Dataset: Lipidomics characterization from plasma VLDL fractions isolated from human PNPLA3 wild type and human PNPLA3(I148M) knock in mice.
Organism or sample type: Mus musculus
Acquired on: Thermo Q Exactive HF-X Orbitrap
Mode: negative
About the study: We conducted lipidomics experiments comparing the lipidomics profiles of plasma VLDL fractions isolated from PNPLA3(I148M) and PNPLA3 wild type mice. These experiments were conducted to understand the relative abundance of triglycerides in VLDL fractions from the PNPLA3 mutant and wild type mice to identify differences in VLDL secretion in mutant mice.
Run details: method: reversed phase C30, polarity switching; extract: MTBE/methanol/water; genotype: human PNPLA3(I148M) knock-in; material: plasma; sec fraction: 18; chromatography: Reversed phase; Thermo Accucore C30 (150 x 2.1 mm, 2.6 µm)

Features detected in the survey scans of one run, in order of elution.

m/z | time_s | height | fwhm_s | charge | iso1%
247.105 | 6 | 6.4e4 | 20 | - | -
346.860 | 8 | 5.7e4 | 5 | - | -
348.859 | 11 | 1.3e5 | 6 | - | -
299.919 | 11 | 6.5e4 | 9 | - | -
210.898 | 11 | 6.4e4 | 10 | - | -
249.006 | 20 | 1.8e5 | 42 | - | -
212.965 | 20 | 5.7e4 | 49 | - | -
249.010 | 21 | 8.1e4 | 21 | - | -
235.919 | 22 | 5.4e4 | 20 | - | -
348.857 | 22 | 5.3e4 | 10 | - | -
508.894 | 23 | 5.0e4 | 18 | - | -
209.926 | 24 | 9.8e4 | 6 | - | -
237.931 | 24 | 6.2e4 | 26 | - | -
248.933 | 24 | 4.9e4 | 6 | - | -
380.931 | 24 | 4.9e4 | 19 | - | -
248.906 | 28 | 1.4e5 | 8 | - | -
224.982 | 28 | 7.7e4 | 16 | - | -
312.043 | 28 | 5.3e4 | 7 | - | -
265.072 | 30 | 5.6e4 | 23 | - | -
378.919 | 31 | 1.0e5 | 12 | - | -
346.860 | 32 | 5.2e4 | 8 | - | -
294.954 | 32 | 4.9e4 | 9 | - | -
550.945 | 34 | 5.1e4 | 11 | - | -
514.921 | 37 | 5.1e4 | 39 | - | -
248.906 | 38 | 1.9e5 | 6 | - | -
205.839 | 39 | 8.1e4 | 9 | - | -
349.873 | 39 | 6.7e4 | 13 | - | -
538.927 | 39 | 5.6e4 | 41 | - | -
380.931 | 39 | 5.5e4 | 13 | - | -
390.822 | 39 | 5.0e4 | 24 | - | -
248.954 | 40 | 2.0e5 | 14 | - | -
372.902 | 41 | 5.5e4 | 12 | - | -
394.891 | 41 | 5.3e4 | 14 | - | -
215.868 | 43 | 1.7e5 | 8 | - | -
348.858 | 43 | 1.1e5 | 14 | - | -
239.903 | 43 | 7.3e4 | 15 | - | -
210.898 | 43 | 6.0e4 | 18 | - | -
226.801 | 43 | 5.7e4 | 36 | - | -
214.879 | 43 | 4.9e4 | 24 | - | -
331.973 | 44 | 6.2e4 | 32 | - | -
618.868 | 44 | 5.3e4 | 15 | - | -
248.945 | 45 | 1.9e5 | 49 | - | -
213.056 | 46 | 4.8e4 | 6 | - | -
235.919 | 47 | 5.0e4 | 16 | - | -
248.827 | 47 | 4.8e4 | 14 | - | -
281.084 | 48 | 5.5e4 | 33 | - | -
339.905 | 48 | 1.0e5 | 16 | - | -
245.989 | 48 | 5.1e4 | 35 | - | -
346.997 | 48 | 4.8e4 | 26 | - | -
562.875 | 49 | 2.0e5 | 26 | - | -
378.933 | 49 | 1.2e5 | 40 | - | -
248.937 | 49 | 7.8e4 | 9 | - | -
424.889 | 50 | 9.9e4 | 26 | - | -
446.906 | 50 | 5.9e4 | 25 | - | -
380.931 | 51 | 6.4e4 | 7 | - | -
622.861 | 52 | 7.0e4 | 38 | - | -
209.926 | 53 | 5.6e4 | 6 | - | -
357.905 | 55 | 7.1e4 | 13 | - | -
263.985 | 56 | 9.9e4 | 38 | - | -
328.904 | 57 | 6.4e4 | 17 | - | -
409.108 | 58 | 8.6e4 | 8 | - | -
247.795 | 58 | 4.9e4 | 6 | - | -
224.971 | 59 | 1.1e5 | 32 | - | -
228.903 | 59 | 7.0e4 | 8 | - | -
213.873 | 60 | 1.6e5 | 4 | - | -
218.965 | 60 | 1.3e5 | 4 | - | -
226.994 | 60 | 1.2e5 | 3 | - | -
224.977 | 60 | 1.1e5 | 12 | - | -
240.928 | 60 | 9.4e4 | 4 | - | -
500.906 | 60 | 7.9e4 | 26 | - | -
286.862 | 60 | 7.4e4 | 4 | - | -
296.890 | 60 | 6.6e4 | 12 | - | -
316.949 | 61 | 1.9e5 | 12 | - | -
349.945 | 61 | 1.6e5 | 4 | - | -
283.856 | 61 | 1.4e5 | 4 | - | -
306.919 | 61 | 1.2e5 | 11 | - | -
241.994 | 61 | 1.0e5 | 5 | - | -
249.002 | 62 | 1.6e5 | 49 | - | -
494.872 | 62 | 1.6e5 | 13 | - | -
458.913 | 62 | 9.9e4 | 13 | - | -
364.878 | 62 | 6.6e4 | 11 | - | -
460.911 | 63 | 1.1e5 | 13 | - | -
498.866 | 63 | 9.3e4 | 4 | - | -
512.881 | 63 | 6.3e4 | 13 | - | -
424.834 | 63 | 5.3e4 | 5 | - | -
510.883 | 64 | 1.8e5 | 10 | - | -
492.875 | 64 | 1.3e5 | 13 | - | -
374.907 | 64 | 1.0e5 | 10 | - | -
530.830 | 64 | 8.5e4 | 13 | - | -
442.895 | 64 | 7.3e4 | 11 | - | -
568.840 | 64 | 5.9e4 | 7 | - | -
247.105 | 64 | 5.8e4 | 17 | - | -
532.826 | 64 | 5.6e4 | 8 | - | -
246.906 | 65 | 2.0e5 | 13 | - | -
241.144 | 65 | 1.1e5 | 13 | - | -
384.936 | 65 | 9.0e4 | 32 | - | -
578.869 | 65 | 6.3e4 | 5 | - | -
500.853 | 65 | 5.9e4 | 7 | - | -
452.923 | 65 | 5.9e4 | 15 | - | -
248.830 | 65 | 5.5e4 | 50 | - | -
224.803 | 66 | 1.1e5 | 52 | - | -
284.114 | 66 | 9.2e4 | 6 | - | -
456.898 | 66 | 6.2e4 | 25 | - | -
229.037 | 66 | 5.8e4 | 17 | - | -
508.888 | 67 | 1.3e5 | 14 | - | -
528.832 | 67 | 1.2e5 | 12 | - | -
496.869 | 67 | 1.1e5 | 15 | - | -
208.072 | 67 | 6.5e4 | 10 | - | -
239.067 | 67 | 5.0e4 | 13 | - | -
520.912 | 68 | 1.1e5 | 20 | - | -
329.108 | 68 | 1.1e5 | 11 | - | -
542.849 | 68 | 1.1e5 | 16 | - | -
228.160 | 68 | 7.7e4 | 9 | - | -
546.843 | 68 | 7.3e4 | 5 | - | -
544.846 | 69 | 7.1e4 | 18 | - | -
251.096 | 69 | 7.0e4 | 6 | - | -
474.926 | 69 | 6.0e4 | 13 | - | -
307.898 | 69 | 5.7e4 | 5 | - | -
362.876 | 70 | 1.8e5 | 4 | - | -
285.853 | 70 | 1.8e5 | 5 | - | -
232.932 | 70 | 1.6e5 | 4 | - | -
250.981 | 70 | 1.2e5 | 5 | - | -
222.878 | 70 | 1.1e5 | 4 | - | -
248.730 | 70 | 6.2e4 | 6 | - | -
257.140 | 70 | 5.9e4 | 8 | - | -
248.949 | 71 | 1.1e5 | 15 | - | -
237.076 | 71 | 5.2e4 | 23 | - | -
250.161 | 71 | 4.8e4 | 10 | - | -
248.941 | 72 | 1.7e5 | 7 | - | -
227.071 | 72 | 8.3e4 | 8 | - | -
411.161 | 72 | 6.4e4 | 11 | - | -
221.082 | 72 | 5.9e4 | 11 | - | -
238.072 | 72 | 5.2e4 | 5 | - | -
492.856 | 72 | 5.1e4 | 23 | - | -
269.140 | 72 | 5.0e4 | 8 | - | -
305.119 | 73 | 1.3e5 | 10 | - | -
258.135 | 73 | 5.7e4 | 7 | - | -
249.119 | 73 | 5.4e4 | 15 | - | -
261.134 | 74 | 5.3e4 | 6 | - | -
265.071 | 75 | 8.9e4 | 42 | - | -
295.155 | 76 | 9.7e4 | 11 | - | -
213.056 | 76 | 9.3e4 | 10 | - | -
211.831 | 77 | 1.3e5 | 5 | - | -
236.930 | 77 | 1.2e5 | 4 | - | -
253.145 | 77 | 1.0e5 | 11 | - | -
348.858 | 77 | 8.5e4 | 14 | - | -
251.092 | 77 | 7.1e4 | 20 | - | -
248.850 | 77 | 6.0e4 | 11 | - | -
322.971 | 78 | 1.6e5 | 7 | - | -
458.895 | 78 | 6.1e4 | 40 | - | -
431.229 | 78 | 5.1e4 | 4 | - | -
201.113 | 79 | 1.4e5 | 7 | - | -
209.154 | 79 | 6.6e4 | 13 | - | -
324.968 | 80 | 9.5e4 | 9 | - | -
212.979 | 80 | 4.8e4 | 24 | - | -
215.128 | 81 | 6.3e4 | 11 | - | -
333.077 | 82 | 1.1e5 | 8 | - | -
309.171 | 83 | 2.0e5 | 9 | - | -
248.730 | 83 | 7.4e4 | 15 | - | -
248.940 | 84 | 1.7e5 | 36 | - | -
215.051 | 84 | 9.1e4 | 5 | - | -
236.106 | 84 | 8.7e4 | 8 | - | -
221.154 | 84 | 6.2e4 | 10 | - | -
317.082 | 87 | 1.0e5 | 8 | - | -
235.170 | 87 | 5.4e4 | 6 | - | -
523.102 | 88 | 1.8e5 | 7 | 1 | 30
346.997 | 88 | 5.6e4 | 11 | - | -
325.055 | 88 | 5.5e4 | 5 | - | -
455.114 | 88 | 4.9e4 | 7 | - | -
225.796 | 89 | 1.2e5 | 60 | - | -
303.914 | 89 | 1.0e5 | 8 | - | -
275.880 | 89 | 7.9e4 | 7 | - | -
246.853 | 89 | 7.9e4 | 18 | - | -
248.850 | 89 | 7.2e4 | 5 | - | -
237.931 | 89 | 6.8e4 | 16 | - | -
347.876 | 91 | 1.3e5 | 39 | - | -
282.098 | 91 | 1.1e5 | 10 | - | -
248.954 | 93 | 1.9e5 | 14 | - | -
343.995 | 93 | 6.2e4 | 39 | - | -
328.904 | 95 | 6.7e4 | 6 | - | -
356.914 | 98 | 4.8e4 | 24 | - | -
249.006 | 99 | 1.7e5 | 13 | - | -
394.891 | 99 | 4.9e4 | 33 | - | -
289.088 | 100 | 1.1e5 | 7 | - | -
265.148 | 100 | 9.5e4 | 14 | - | -
248.827 | 101 | 5.8e4 | 10 | - | -
230.956 | 102 | 1.1e5 | 30 | - | -
260.916 | 103 | 5.0e4 | 18 | - | -
221.801 | 103 | 1.8e5 | 78 | - | -
247.794 | 103 | 5.6e4 | 9 | - | -
514.921 | 103 | 5.0e4 | 29 | - | -
215.165 | 104 | 5.1e4 | 11 | - | -
226.801 | 105 | 6.8e4 | 6 | - | -
529.130 | 106 | 5.0e4 | 7 | - | -
250.160 | 108 | 5.4e4 | 59 | - | -
610.842 | 108 | 4.8e4 | 20 | - | -
245.989 | 110 | 5.6e4 | 11 | - | -
224.895 | 111 | 9.0e4 | 26 | - | -
249.002 | 112 | 1.6e5 | 16 | - | -
456.898 | 112 | 5.2e4 | 13 | - | -
